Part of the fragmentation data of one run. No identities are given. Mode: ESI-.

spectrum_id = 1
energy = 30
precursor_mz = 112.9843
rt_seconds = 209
68.9942(1.00)
112.9850(0.05)
//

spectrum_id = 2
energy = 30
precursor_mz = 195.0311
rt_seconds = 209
160.8403(1.00)
89.0035(0.06)
130.9912(0.05)
//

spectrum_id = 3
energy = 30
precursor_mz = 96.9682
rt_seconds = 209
78.9574(1.00)
//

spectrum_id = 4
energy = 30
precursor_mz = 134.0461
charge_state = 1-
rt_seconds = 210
134.0466(1.00)
107.0350(0.13)
71.6707(0.09)
77.5789(0.07)
104.8303(0.07)
106.5482(0.07)
65.2010(0.06)
86.0645(0.06)
//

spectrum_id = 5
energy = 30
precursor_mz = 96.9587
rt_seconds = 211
78.9574(1.00)
96.9584(0.90)
//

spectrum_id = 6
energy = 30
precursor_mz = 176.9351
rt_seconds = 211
101.0036(1.00)
146.0258(0.30)
78.9574(0.30)
176.9346(0.20)
175.0040(0.17)
100.0078(0.14)
158.9247(0.13)
141.8673(0.12)
131.0150(0.06)
133.0293(0.05)
//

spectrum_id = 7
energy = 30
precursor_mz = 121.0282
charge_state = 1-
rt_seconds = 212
121.0281(1.00)
71.6851(0.05)
64.6098(0.04)
50.6527(0.03)
52.5614(0.03)
115.1385(0.03)
//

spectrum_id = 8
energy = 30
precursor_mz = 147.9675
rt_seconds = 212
147.9680(1.00)
77.9639(0.53)
63.0685(0.09)
50.8255(0.08)
//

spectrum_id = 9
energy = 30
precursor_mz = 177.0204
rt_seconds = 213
101.0036(1.00)
78.9574(0.30)
146.0258(0.26)
175.0038(0.19)
100.0078(0.13)
158.9246(0.12)
141.8671(0.11)
133.0298(0.06)
131.0151(0.05)
//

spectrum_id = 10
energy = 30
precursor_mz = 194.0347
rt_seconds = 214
158.8447(1.00)
89.0040(0.67)
130.9908(0.41)
116.9993(0.36)
190.9991(0.30)
61.0087(0.29)
160.8423(0.28)
146.0259(0.27)
162.8380(0.25)
92.9275(0.20)
88.0075(0.16)
164.0370(0.13)
190.0040(0.11)
116.0023(0.10)
194.0342(0.09)
102.9998(0.09)
118.0300(0.09)
60.0122(0.08)
90.9321(0.08)
133.0294(0.08)
192.0196(0.07)
74.9379(0.07)
//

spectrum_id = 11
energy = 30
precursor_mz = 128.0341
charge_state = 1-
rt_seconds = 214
128.0344(1.00)
72.6756(0.44)
54.8067(0.38)
78.1216(0.30)
//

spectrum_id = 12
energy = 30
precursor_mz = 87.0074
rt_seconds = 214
87.0075(1.00)
72.9455(0.26)
59.5144(0.23)
70.9051(0.21)
//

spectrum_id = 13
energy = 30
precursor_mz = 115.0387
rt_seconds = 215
98.0230(1.00)
72.0445(0.90)
96.8987(0.70)
65.0669(0.66)
//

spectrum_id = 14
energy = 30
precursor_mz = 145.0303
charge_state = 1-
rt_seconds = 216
145.0302(1.00)
101.0036(0.23)
87.0244(0.14)
111.1429(0.05)
53.9766(0.05)
60.9432(0.05)
//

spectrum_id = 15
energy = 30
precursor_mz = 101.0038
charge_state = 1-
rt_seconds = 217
101.0038(1.00)
72.1833(0.10)
70.6904(0.06)
//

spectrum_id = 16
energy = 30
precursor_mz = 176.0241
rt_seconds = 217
101.0036(1.00)
146.0259(0.63)
146.9593(0.33)
100.0078(0.32)
78.9574(0.31)
158.9247(0.12)
145.0282(0.10)
131.0137(0.07)
174.0084(0.07)
133.0294(0.05)
75.0074(0.04)
118.9648(0.04)
//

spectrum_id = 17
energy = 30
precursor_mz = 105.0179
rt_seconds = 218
105.0179(1.00)
72.9916(0.42)
75.0074(0.17)
59.0125(0.15)
66.0929(0.08)
//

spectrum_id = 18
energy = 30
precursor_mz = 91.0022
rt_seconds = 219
70.9363(1.00)
67.6398(0.30)
64.7158(0.30)
83.5195(0.28)
//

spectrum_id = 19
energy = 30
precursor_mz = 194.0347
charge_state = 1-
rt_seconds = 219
160.8403(1.00)
89.0034(0.06)
130.9911(0.06)
//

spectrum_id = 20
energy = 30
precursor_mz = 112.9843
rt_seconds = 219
68.9943(1.00)
//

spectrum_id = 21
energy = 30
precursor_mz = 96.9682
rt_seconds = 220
78.9574(1.00)
79.9557(0.05)
//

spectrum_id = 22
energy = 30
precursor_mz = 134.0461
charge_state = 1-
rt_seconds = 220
134.0467(1.00)
107.0350(0.11)
92.0242(0.07)
73.8906(0.06)
//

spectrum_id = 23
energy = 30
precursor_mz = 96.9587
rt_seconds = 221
78.9574(1.00)
96.9584(1.00)
//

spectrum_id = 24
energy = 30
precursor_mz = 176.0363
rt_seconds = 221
101.0036(1.00)
146.0259(0.50)
78.9574(0.28)
100.0078(0.26)
176.0347(0.10)
158.9248(0.10)
146.9609(0.09)
131.0151(0.07)
174.0087(0.05)
133.0294(0.04)
//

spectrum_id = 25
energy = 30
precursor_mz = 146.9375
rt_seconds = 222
87.9238(1.00)
66.0466(0.70)
101.0036(0.66)
52.0465(0.60)
//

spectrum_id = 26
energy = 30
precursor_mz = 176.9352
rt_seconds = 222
101.0036(1.00)
78.9574(0.31)
146.0258(0.29)
175.0038(0.22)
176.9345(0.18)
100.0078(0.14)
158.9248(0.14)
141.8673(0.13)
131.0152(0.07)
//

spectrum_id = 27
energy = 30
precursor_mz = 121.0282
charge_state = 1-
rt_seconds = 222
121.0280(1.00)
71.2467(0.08)
111.6862(0.03)
60.1669(0.03)
58.0320(0.03)
//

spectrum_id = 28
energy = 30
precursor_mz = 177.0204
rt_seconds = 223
101.0035(1.00)
78.9574(0.32)
146.0258(0.22)
175.0039(0.21)
100.0077(0.13)
158.9247(0.13)
141.8672(0.11)
131.0152(0.06)
133.0296(0.05)
//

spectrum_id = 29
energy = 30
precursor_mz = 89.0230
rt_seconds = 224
89.0233(1.00)
71.0123(0.03)
87.0075(0.02)
60.9915(0.01)
55.9214(0.01)
//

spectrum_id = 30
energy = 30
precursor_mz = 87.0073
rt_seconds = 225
87.0075(1.00)
72.6715(0.30)
52.1061(0.23)
80.3839(0.23)
80.7578(0.22)
81.3878(0.22)
60.9532(0.22)
62.1755(0.21)
//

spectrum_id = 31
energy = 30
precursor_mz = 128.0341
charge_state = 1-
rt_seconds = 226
128.0344(1.00)
120.1052(0.39)
72.9432(0.39)
//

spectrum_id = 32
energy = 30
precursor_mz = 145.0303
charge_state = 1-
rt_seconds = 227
145.0300(1.00)
87.0244(0.24)
101.0036(0.20)
71.9593(0.08)
//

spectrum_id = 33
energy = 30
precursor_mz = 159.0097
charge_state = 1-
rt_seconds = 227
159.0103(1.00)
101.0036(0.19)
100.0077(0.10)
130.9826(0.08)
97.0644(0.04)
57.0333(0.02)
72.9916(0.02)
130.0167(0.01)
132.0352(0.01)
//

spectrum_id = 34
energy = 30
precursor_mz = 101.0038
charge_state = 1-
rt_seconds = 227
101.0036(1.00)
84.0125(0.06)
67.6441(0.06)
//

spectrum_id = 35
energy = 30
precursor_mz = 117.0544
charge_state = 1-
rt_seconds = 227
59.0125(1.00)
73.0283(0.53)
117.0546(0.28)
99.9243(0.24)
//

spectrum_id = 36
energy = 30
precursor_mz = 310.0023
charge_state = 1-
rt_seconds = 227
220.0077(1.00)
282.0096(0.40)
263.9969(0.30)
103.9189(0.25)
238.0173(0.24)
87.9240(0.13)
171.9334(0.13)
127.9424(0.08)
221.0080(0.08)
146.0811(0.06)
164.0709(0.06)
217.1179(0.05)
//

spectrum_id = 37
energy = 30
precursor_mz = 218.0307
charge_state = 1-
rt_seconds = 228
218.0311(1.00)
87.0052(0.05)
101.0036(0.04)
112.9848(0.04)
131.0123(0.02)
86.0093(0.02)
68.9943(0.02)
75.0074(0.01)
129.0185(0.01)
130.0856(0.01)
//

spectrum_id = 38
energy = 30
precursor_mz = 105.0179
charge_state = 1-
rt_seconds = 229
105.0179(1.00)
72.9916(0.53)
75.0074(0.17)
72.0700(0.15)
//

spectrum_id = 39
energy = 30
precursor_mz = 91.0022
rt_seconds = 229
70.9363(1.00)
72.0706(0.30)
59.9611(0.26)
65.3045(0.26)
//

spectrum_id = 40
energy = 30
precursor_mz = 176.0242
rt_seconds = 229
101.0037(1.00)
146.0259(0.54)
100.0079(0.30)
78.9575(0.27)
146.9595(0.19)
158.9249(0.12)
131.0137(0.09)
145.0290(0.07)
174.0092(0.06)
75.0074(0.05)
//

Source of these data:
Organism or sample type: Homo sapiens
MS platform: Agilent 6545 QTOF
Study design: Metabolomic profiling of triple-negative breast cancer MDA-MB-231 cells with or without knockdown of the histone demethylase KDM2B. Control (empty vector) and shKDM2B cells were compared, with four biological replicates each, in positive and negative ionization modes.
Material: breast cancer cells
Strain: MDA-MB-231
Genotype: KDM2B knockdown (shKDM2B)
Extract: 80% methanol
Sample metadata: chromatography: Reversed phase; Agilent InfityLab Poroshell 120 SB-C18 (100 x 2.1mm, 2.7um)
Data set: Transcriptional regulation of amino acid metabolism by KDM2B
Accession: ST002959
